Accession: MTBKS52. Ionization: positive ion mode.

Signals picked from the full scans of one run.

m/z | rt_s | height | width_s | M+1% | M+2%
202.097 | 263 | 5.8e1 | 4 | - | -
567.171 | 263 | 4.2e1 | 3 | - | -
813.121 | 263 | 4.0e1 | 4 | - | -
484.260 | 264 | 7.0e1 | 5 | - | -
771.233 | 264 | 5.0e1 | 4 | - | -
1434.347 | 264 | 4.5e1 | 4 | - | -
1381.385 | 264 | 8.6e1 | 2 | - | -
629.183 | 264 | 8.2e1 | 4 | - | -
627.982 | 265 | 7.8e1 | 3 | - | -
785.193 | 265 | 5.3e1 | 4 | - | -
624.141 | 265 | 5.1e1 | 5 | - | -
1272.323 | 265 | 4.5e1 | 3 | - | -
623.155 | 265 | 3.0e1 | 4 | - | -
843.115 | 265 | 2.1e1 | 4 | - | -
207.150 | 265 | 6.1e0 | 5 | - | -
340.052 | 266 | 2.1e1 | 5 | - | -
177.064 | 266 | 1.8e1 | 4 | - | -
613.163 | 266 | 1.8e1 | 3 | - | -
611.161 | 268 | 9.5e1 | 6 | 35 | -
578.158 | 268 | 1.6e1 | 3 | - | -
110.016 | 268 | 1.0e1 | 6 | - | -
484.242 | 269 | 4.8e1 | 3 | - | -
111.021 | 269 | 4.3e1 | 8 | - | -
248.978 | 269 | 1.8e1 | 5 | - | -
803.221 | 270 | 3.0e1 | 4 | - | -
114.077 | 270 | 9.7e0 | 4 | - | -
130.970 | 272 | 4.8e1 | 12 | - | -
594.161 | 272 | 3.3e1 | 4 | - | -
537.230 | 272 | 1.7e1 | 5 | - | -
715.139 | 272 | 1.1e2 | 4 | 38 | -
579.189 | 272 | 1.0e2 | 4 | - | -
686.176 | 272 | 4.1e1 | 5 | - | -
112.962 | 272 | 1.0e1 | 8 | - | -
117.936 | 272 | 8.1e0 | 4 | - | -
624.109 | 273 | 8.1e0 | 4 | - | -
756.325 | 274 | 5.0e1 | 7 | - | -
316.239 | 274 | 3.9e1 | 3 | - | -
604.259 | 274 | 1.0e1 | 5 | - | -
115.964 | 275 | 1.2e1 | 10 | - | -
612.190 | 276 | 3.1e1 | 5 | - | -
111.022 | 277 | 3.7e1 | 11 | - | -
107.073 | 277 | 2.5e1 | 2 | - | -
114.971 | 277 | 1.2e1 | 7 | - | -
566.153 | 278 | 1.0e1 | 5 | - | -
520.196 | 279 | 1.0e2 | 4 | - | -
559.157 | 279 | 3.6e1 | 5 | - | -
137.060 | 279 | 6.0e1 | 4 | - | -
653.168 | 279 | 2.0e1 | 4 | - | -
657.196 | 279 | 1.1e1 | 5 | - | -
609.191 | 280 | 1.2e2 | 4 | - | -
165.060 | 281 | 8.5e1 | 3 | - | -
894.143 | 281 | 1.5e1 | 4 | - | -
545.201 | 281 | 4.5e1 | 4 | - | -
186.965 | 281 | 2.7e1 | 7 | - | -
540.242 | 282 | 9.0e1 | 3 | - | -
626.165 | 282 | 2.2e1 | 5 | - | -
343.177 | 282 | 1.1e1 | 4 | - | -
851.275 | 282 | 2.2e1 | 5 | - | -
225.048 | 283 | 2.4e1 | 2 | - | -
568.241 | 283 | 2.2e1 | 3 | - | -
130.972 | 284 | 5.8e1 | 9 | - | -
169.982 | 284 | 1.6e1 | 4 | - | -
964.296 | 285 | 2.2e1 | 6 | - | -
536.191 | 285 | 9.1e0 | 5 | - | -
626.289 | 286 | 6.9e1 | 4 | - | -
110.019 | 286 | 1.3e1 | 8 | - | -
171.994 | 287 | 9.1e0 | 3 | - | -
141.965 | 288 | 4.7e1 | 15 | - | -
186.961 | 288 | 3.1e1 | 5 | - | -
579.144 | 288 | 1.2e1 | 5 | - | -
625.165 | 289 | 3.6e1 | 5 | - | -
111.023 | 289 | 4.3e1 | 5 | - | -
169.988 | 289 | 1.2e1 | 4 | - | -
1655.284 | 290 | 3.7e1 | 3 | - | -
624.284 | 291 | 9.2e1 | 5 | - | -
763.203 | 291 | 5.6e1 | 5 | - | -
177.064 | 291 | 6.8e1 | 6 | - | -
1263.362 | 292 | 6.8e1 | 4 | - | -
814.190 | 292 | 2.8e1 | 3 | - | -
1566.344 | 292 | 2.0e1 | 4 | - | -
826.141 | 292 | 5.7e1 | 4 | - | -
1624.300 | 292 | 4.8e1 | 4 | - | -
1597.319 | 292 | 3.3e1 | 4 | - | -
1594.320 | 293 | 7.1e1 | 3 | 119 | -
797.685 | 293 | 4.7e1 | 3 | - | -
809.176 | 293 | 4.0e1 | 5 | - | -
413.074 | 293 | 3.0e1 | 3 | 45 | -
130.967 | 293 | 3.4e1 | 3 | - | -
786.185 | 293 | 2.4e1 | 4 | - | -
625.192 | 295 | 7.7e1 | 3 | - | -
128.957 | 295 | 5.0e1 | 12 | - | -
463.127 | 295 | 6.0e1 | 4 | - | -
110.018 | 296 | 1.6e1 | 4 | - | -
677.212 | 296 | 1.1e2 | 2 | - | -
433.079 | 296 | 5.2e1 | 4 | - | -
598.268 | 296 | 1.6e1 | 3 | - | -
208.060 | 296 | 1.2e1 | 3 | - | -
712.257 | 297 | 7.7e1 | 4 | - | -
789.178 | 297 | 4.0e1 | 4 | - | -
273.169 | 298 | 1.9e1 | 4 | - | -
113.967 | 298 | 5.4e1 | 39 | - | -
580.154 | 298 | 1.4e1 | 2 | - | -
700.178 | 299 | 6.1e1 | 4 | - | -
693.152 | 299 | 2.4e1 | 6 | - | -
773.178 | 300 | 2.7e1 | 3 | - | -
833.283 | 300 | 9.1e0 | 4 | - | -
546.126 | 301 | 3.1e1 | 4 | - | -
661.197 | 302 | 5.1e1 | 2 | - | -
738.126 | 302 | 4.2e1 | 3 | - | -
540.255 | 302 | 3.5e1 | 4 | - | -
662.189 | 302 | 2.3e1 | 3 | - | -
851.258 | 302 | 1.7e1 | 4 | - | -
493.136 | 302 | 7.6e1 | 5 | - | -
612.092 | 304 | 7.2e0 | 3 | - | -
111.024 | 304 | 5.2e1 | 4 | - | -
110.021 | 304 | 1.3e1 | 3 | - | -
114.074 | 304 | 8.6e0 | 5 | - | -
130.971 | 305 | 6.9e1 | 15 | - | -
552.266 | 307 | 1.2e2 | 4 | - | -
127.040 | 307 | 3.2e1 | 3 | - | -
110.018 | 307 | 1.3e1 | 3 | - | -
787.228 | 308 | 7.8e1 | 6 | - | -
111.983 | 308 | 1.9e1 | 6 | - | -
569.196 | 308 | 5.7e1 | 3 | - | -
111.022 | 308 | 5.7e1 | 17 | - | -
130.967 | 308 | 5.7e1 | 4 | - | -
112.019 | 309 | 2.3e1 | 5 | - | -
804.238 | 310 | 1.6e1 | 5 | - | -
336.188 | 310 | 2.4e1 | 5 | - | -
113.968 | 311 | 5.6e1 | 14 | - | -
825.125 | 311 | 2.0e1 | 4 | - | -
749.239 | 311 | 1.6e1 | 4 | - | -
775.229 | 311 | 1.6e1 | 5 | - | -
114.971 | 312 | 1.0e1 | 4 | - | -
357.146 | 313 | 6.3e1 | 6 | - | -
169.984 | 314 | 1.6e1 | 3 | - | -
786.231 | 314 | 3.2e1 | 4 | - | -
749.278 | 315 | 1.1e1 | 4 | - | -
496.135 | 317 | 1.2e2 | 5 | - | -
332.084 | 317 | 4.2e1 | 4 | - | -
1041.225 | 317 | 4.1e1 | 5 | - | -
1017.270 | 317 | 3.6e1 | 3 | - | -
1532.288 | 318 | 4.4e1 | 4 | - | -
989.251 | 318 | 3.5e1 | 4 | - | -
1530.293 | 318 | 7.4e1 | 4 | - | -
829.195 | 319 | 1.2e2 | 5 | - | -
588.088 | 319 | 9.6e1 | 5 | - | -
757.220 | 319 | 7.2e1 | 6 | - | -
523.254 | 319 | 6.2e1 | 4 | - | -
515.145 | 320 | 4.2e1 | 6 | - | -
508.133 | 321 | 7.0e1 | 4 | - | -
195.149 | 321 | 4.6e1 | 3 | - | -
191.148 | 322 | 8.0e1 | 2 | - | -
948.491 | 322 | 1.4e1 | 4 | - | -
927.337 | 323 | 9.6e0 | 5 | - | -
113.970 | 323 | 6.2e1 | 6 | - | -
521.211 | 323 | 2.3e1 | 3 | - | -
130.971 | 324 | 6.7e1 | 7 | - | -
449.111 | 324 | 3.1e1 | 4 | - | -
835.265 | 324 | 6.9e1 | 3 | - | -
347.082 | 324 | 3.4e1 | 5 | - | -
154.998 | 324 | 2.4e1 | 3 | - | -
159.962 | 324 | 1.0e1 | 5 | - | -
111.024 | 325 | 5.1e1 | 11 | - | -
667.158 | 325 | 1.1e1 | 5 | - | -
595.201 | 325 | 9.6e0 | 5 | - | -
221.082 | 325 | 1.1e1 | 4 | - | -
128.956 | 326 | 6.7e1 | 34 | - | -
450.125 | 326 | 9.8e0 | 4 | - | -
521.244 | 327 | 2.1e1 | 5 | - | -
111.979 | 327 | 2.1e1 | 7 | - | -
169.981 | 328 | 1.6e1 | 4 | - | -
392.268 | 328 | 2.3e1 | 4 | - | -
714.207 | 330 | 4.9e1 | 5 | - | -
141.963 | 330 | 4.5e1 | 6 | - | -
722.214 | 330 | 2.9e1 | 3 | - | -
653.185 | 331 | 2.5e1 | 3 | - | -
735.329 | 331 | 1.7e1 | 4 | - | -
463.200 | 331 | 1.7e1 | 4 | - | -
746.227 | 332 | 8.0e1 | 3 | - | -
823.032 | 332 | 1.2e1 | 6 | - | -
115.966 | 333 | 1.6e1 | 6 | - | -
672.204 | 333 | 3.5e1 | 4 | - | -
636.294 | 333 | 2.7e1 | 4 | - | -
451.236 | 334 | 3.2e1 | 3 | - | -
557.166 | 334 | 6.9e1 | 5 | - | -
592.214 | 335 | 5.7e1 | 3 | - | -
1133.463 | 335 | 1.1e1 | 5 | - | -
317.257 | 335 | 3.4e1 | 3 | - | -
595.292 | 336 | 5.4e1 | 6 | - | -
155.002 | 336 | 1.7e1 | 6 | - | -
331.070 | 336 | 1.6e1 | 5 | - | -
111.021 | 336 | 6.5e1 | 22 | - | -
625.202 | 336 | 2.6e1 | 4 | - | -
141.967 | 337 | 4.6e1 | 3 | - | -
581.191 | 337 | 2.2e1 | 6 | - | -
100.512 | 338 | 1.5e1 | 5 | - | -
113.967 | 339 | 6.3e1 | 22 | - | -
112.017 | 339 | 3.1e1 | 5 | - | -
139.990 | 339 | 1.3e1 | 2 | - | -
804.230 | 340 | 3.3e1 | 4 | - | -
331.092 | 340 | 2.6e1 | 4 | - | -
115.970 | 340 | 2.4e1 | 6 | - | -
803.257 | 341 | 1.2e2 | 5 | - | -
141.962 | 341 | 4.2e1 | 7 | - | -
111.984 | 341 | 2.2e1 | 4 | - | -
671.197 | 342 | 2.4e1 | 5 | - | -
788.139 | 342 | 2.0e1 | 5 | - | -
110.020 | 343 | 2.1e1 | 9 | - | -
773.246 | 344 | 7.3e1 | 5 | - | -
158.967 | 344 | 1.2e2 | 56 | - | -
493.148 | 344 | 7.4e1 | 3 | - | -
692.228 | 345 | 3.6e1 | 3 | - | -
771.216 | 346 | 1.2e2 | 3 | 45 | -
130.970 | 346 | 6.5e1 | 8 | - | -
213.154 | 347 | 9.3e1 | 3 | - | -
1577.367 | 347 | 1.6e1 | 5 | - | -
141.958 | 347 | 4.3e1 | 4 | - | -
986.309 | 348 | 2.6e1 | 7 | - | -
330.082 | 349 | 4.4e1 | 4 | - | -
112.019 | 349 | 2.2e1 | 7 | - | -
1572.152 | 350 | 5.0e1 | 6 | - | -
113.965 | 350 | 5.8e1 | 8 | - | -
141.962 | 350 | 5.8e1 | 12 | - | -
1125.448 | 351 | 2.1e1 | 3 | - | -
759.223 | 351 | 6.4e1 | 4 | - | -
111.980 | 352 | 1.9e1 | 4 | - | -
983.145 | 354 | 5.4e1 | 3 | - | -
329.990 | 355 | 5.3e1 | 4 | - | -
110.019 | 355 | 1.8e1 | 5 | - | -
1483.984 | 355 | 1.7e1 | 4 | - | -
1141.572 | 356 | 2.3e1 | 4 | - | -
1472.135 | 357 | 4.7e1 | 5 | - | -
527.163 | 357 | 3.5e1 | 5 | - | -
1310.789 | 357 | 3.1e1 | 5 | - | -
111.982 | 357 | 1.9e1 | 3 | - | -
1024.036 | 357 | 2.5e1 | 4 | - | -
169.984 | 357 | 1.9e1 | 8 | - | -
130.967 | 358 | 6.1e1 | 9 | - | -
112.018 | 359 | 2.7e1 | 5 | - | -
1312.109 | 359 | 1.7e1 | 4 | - | -
687.211 | 360 | 4.3e1 | 3 | - | -
154.998 | 360 | 2.0e1 | 4 | - | -
1305.835 | 361 | 2.1e1 | 4 | - | -
1493.852 | 361 | 1.3e1 | 4 | - | -
128.952 | 362 | 6.1e1 | 7 | - | -
1571.984 | 362 | 1.9e1 | 4 | - | -
469.125 | 363 | 8.8e1 | 6 | - | -
700.200 | 364 | 8.2e1 | 4 | - | -
660.219 | 364 | 5.6e1 | 7 | - | -
775.225 | 365 | 1.1e2 | 7 | - | -
1704.438 | 365 | 2.1e1 | 3 | - | -
690.225 | 366 | 1.0e2 | 6 | - | -
128.955 | 366 | 5.9e1 | 8 | - | -
1461.802 | 366 | 1.1e2 | 5 | - | -
141.966 | 366 | 6.6e1 | 13 | - | -
100.510 | 368 | 1.3e1 | 4 | - | -
891.040 | 369 | 1.1e1 | 5 | - | -
186.965 | 371 | 4.8e1 | 7 | - | -
114.971 | 371 | 1.3e1 | 4 | - | -
130.970 | 371 | 8.0e1 | 27 | - | -
100.507 | 372 | 1.4e1 | 5 | - | -
823.296 | 373 | 1.4e1 | 3 | - | -
128.956 | 373 | 6.3e1 | 10 | - | -
112.019 | 374 | 3.2e1 | 9 | - | -
110.019 | 374 | 2.3e1 | 4 | - | -
115.964 | 374 | 1.8e1 | 4 | - | -
169.980 | 374 | 1.7e1 | 5 | - | -
557.170 | 375 | 8.9e1 | 7 | - | -
115.073 | 375 | 1.7e1 | 6 | - | -
1704.874 | 375 | 2.7e1 | 4 | - | -
479.137 | 375 | 1.8e1 | 4 | - | -
771.193 | 378 | 1.7e1 | 5 | - | -
113.966 | 378 | 6.9e1 | 28 | - | -
331.095 | 379 | 5.1e1 | 5 | - | -
1467.209 | 379 | 1.4e1 | 5 | - | -
115.969 | 380 | 2.4e1 | 4 | - | -
527.157 | 380 | 1.8e1 | 6 | - | -
430.139 | 381 | 8.8e1 | 4 | - | -
112.018 | 381 | 4.2e1 | 5 | - | -
161.135 | 381 | 3.7e1 | 5 | - | -
182.986 | 381 | 1.7e1 | 4 | - | -
110.020 | 381 | 2.3e1 | 9 | - | -
177.063 | 382 | 2.7e1 | 3 | - | -
139.995 | 383 | 1.5e1 | 3 | - | -
111.982 | 384 | 2.7e1 | 11 | - | -
100.512 | 384 | 1.8e1 | 5 | - | -
743.232 | 384 | 1.4e1 | 4 | - | -
177.060 | 386 | 5.8e1 | 4 | - | -
1581.412 | 386 | 4.9e1 | 4 | - | -
255.216 | 386 | 4.8e1 | 8 | - | -
112.013 | 388 | 3.6e1 | 6 | - | -
471.236 | 388 | 2.1e1 | 4 | - | -
419.112 | 389 | 6.6e1 | 5 | - | -
1463.648 | 389 | 3.8e1 | 4 | - | -
186.961 | 390 | 4.1e1 | 6 | - | -
128.957 | 390 | 7.2e1 | 18 | - | -
130.971 | 392 | 9.1e1 | 22 | - | -
331.085 | 392 | 2.0e1 | 5 | - | -
111.523 | 393 | 1.6e1 | 3 | - | -
113.966 | 394 | 7.7e1 | 12 | - | -
699.198 | 394 | 1.4e1 | 7 | - | -
982.914 | 394 | 1.1e1 | 4 | - | -
112.967 | 395 | 1.4e1 | 4 | - | -
143.970 | 395 | 1.2e1 | 5 | - | -
112.020 | 395 | 3.3e1 | 9 | - | -
159.974 | 395 | 1.7e1 | 6 | - | -
111.984 | 396 | 2.8e1 | 5 | - | -
1048.615 | 398 | 1.9e1 | 4 | - | -
110.020 | 399 | 2.3e1 | 8 | - | -
186.963 | 400 | 5.0e1 | 3 | - | -
315.236 | 400 | 4.6e1 | 4 | - | -
550.311 | 400 | 3.8e1 | 5 | - | -
100.507 | 400 | 1.4e1 | 10 | - | -
115.964 | 403 | 2.5e1 | 7 | - | -
113.968 | 403 | 8.3e1 | 12 | - | -
241.900 | 405 | 1.4e1 | 6 | - | -
1469.169 | 407 | 1.5e1 | 3 | - | -
1142.944 | 407 | 6.1e0 | 4 | - | -
111.020 | 408 | 8.4e1 | 71 | - | -
186.962 | 408 | 5.2e1 | 3 | - | -
114.965 | 408 | 1.5e1 | 2 | - | -
171.993 | 409 | 2.0e1 | 5 | - | -
112.957 | 410 | 1.6e1 | 3 | - | -
356.082 | 410 | 8.1e0 | 5 | - | -
130.973 | 410 | 7.1e1 | 5 | - | -
114.977 | 411 | 1.4e1 | 2 | - | -
1471.955 | 411 | 1.4e1 | 4 | - | -
128.956 | 411 | 6.5e1 | 4 | - | -
140.995 | 413 | 6.1e0 | 4 | - | -
111.523 | 414 | 1.3e1 | 9 | - | -
100.518 | 414 | 1.7e1 | 5 | - | -
1468.471 | 415 | 8.7e0 | 5 | - | -
1025.020 | 415 | 1.0e1 | 5 | - | -
130.969 | 416 | 8.5e1 | 13 | - | -
128.955 | 416 | 7.8e1 | 10 | - | -
599.302 | 416 | 5.0e1 | 5 | - | -
100.510 | 417 | 1.5e1 | 3 | - | -
241.888 | 417 | 1.7e1 | 4 | - | -
114.075 | 417 | 9.1e0 | 4 | - | -
141.966 | 418 | 6.3e1 | 7 | - | -
616.309 | 418 | 2.0e1 | 4 | - | -
126.961 | 418 | 1.2e1 | 4 | - | -
497.153 | 419 | 5.3e1 | 4 | - | -
112.019 | 419 | 4.1e1 | 24 | - | -
563.274 | 419 | 1.5e1 | 4 | - | -
115.968 | 419 | 3.0e1 | 3 | - | -
110.020 | 420 | 2.7e1 | 6 | - | -
112.958 | 421 | 2.1e1 | 9 | - | -
182.992 | 421 | 1.7e1 | 4 | - | -
141.963 | 421 | 6.0e1 | 12 | - | -
139.998 | 421 | 2.1e1 | 7 | - | -
1708.266 | 421 | 1.7e1 | 6 | - | -
100.506 | 422 | 1.4e1 | 3 | - | -
601.326 | 422 | 1.4e1 | 4 | - | -
1023.681 | 422 | 1.4e1 | 4 | - | -
599.313 | 422 | 1.1e2 | 5 | - | -
154.999 | 423 | 2.5e1 | 4 | - | -
143.968 | 423 | 1.4e1 | 4 | - | -
497.150 | 423 | 8.6e1 | 6 | - | -
509.191 | 423 | 6.3e0 | 5 | - | -
102.022 | 424 | 1.0e1 | 4 | - | -
113.967 | 425 | 7.2e1 | 24 | - | -
115.968 | 425 | 2.2e1 | 5 | - | -
100.508 | 426 | 1.5e1 | 8 | - | -
139.993 | 427 | 1.8e1 | 5 | - | -
708.392 | 427 | 1.6e1 | 3 | - | -
241.884 | 427 | 1.2e1 | 3 | - | -
361.273 | 427 | 2.0e1 | 3 | - | -
186.968 | 428 | 5.2e1 | 4 | - | -
679.428 | 428 | 3.3e1 | 3 | - | -
113.970 | 430 | 6.1e1 | 3 | - | -
110.019 | 430 | 2.5e1 | 10 | - | -
266.065 | 431 | 1.0e2 | 10 | - | -
112.010 | 431 | 3.5e1 | 4 | - | -
114.073 | 431 | 1.3e1 | 7 | - | -
125.104 | 431 | 9.3e0 | 3 | - | -
149.138 | 432 | 1.0e2 | 4 | - | -
257.197 | 432 | 6.2e1 | 4 | - | -
177.134 | 432 | 5.0e1 | 3 | - | -
196.150 | 432 | 4.7e1 | 2 | - | -
680.450 | 432 | 4.3e1 | 4 | - | -
159.123 | 432 | 4.1e1 | 2 | - | -
1281.966 | 433 | 9.1e0 | 5 | - | -
557.167 | 434 | 4.9e1 | 4 | - | -
100.510 | 434 | 1.9e1 | 6 | - | -
141.964 | 434 | 5.9e1 | 11 | - | -
186.967 | 435 | 5.4e1 | 6 | - | -
1704.515 | 436 | 1.3e1 | 7 | - | -
139.989 | 436 | 2.2e1 | 4 | - | -
112.960 | 437 | 1.4e1 | 12 | - | -
156.978 | 437 | 1.4e1 | 4 | - | -
186.957 | 438 | 5.4e1 | 8 | - | -
1286.002 | 438 | 1.1e1 | 4 | - | -
1300.925 | 438 | 9.1e0 | 4 | - | -
209.119 | 439 | 5.1e0 | 5 | - | -
1461.923 | 439 | 7.0e1 | 7 | - | -
154.992 | 439 | 2.4e1 | 4 | - | -
549.143 | 440 | 4.5e1 | 2 | - | -
1464.017 | 440 | 3.5e1 | 5 | - | -
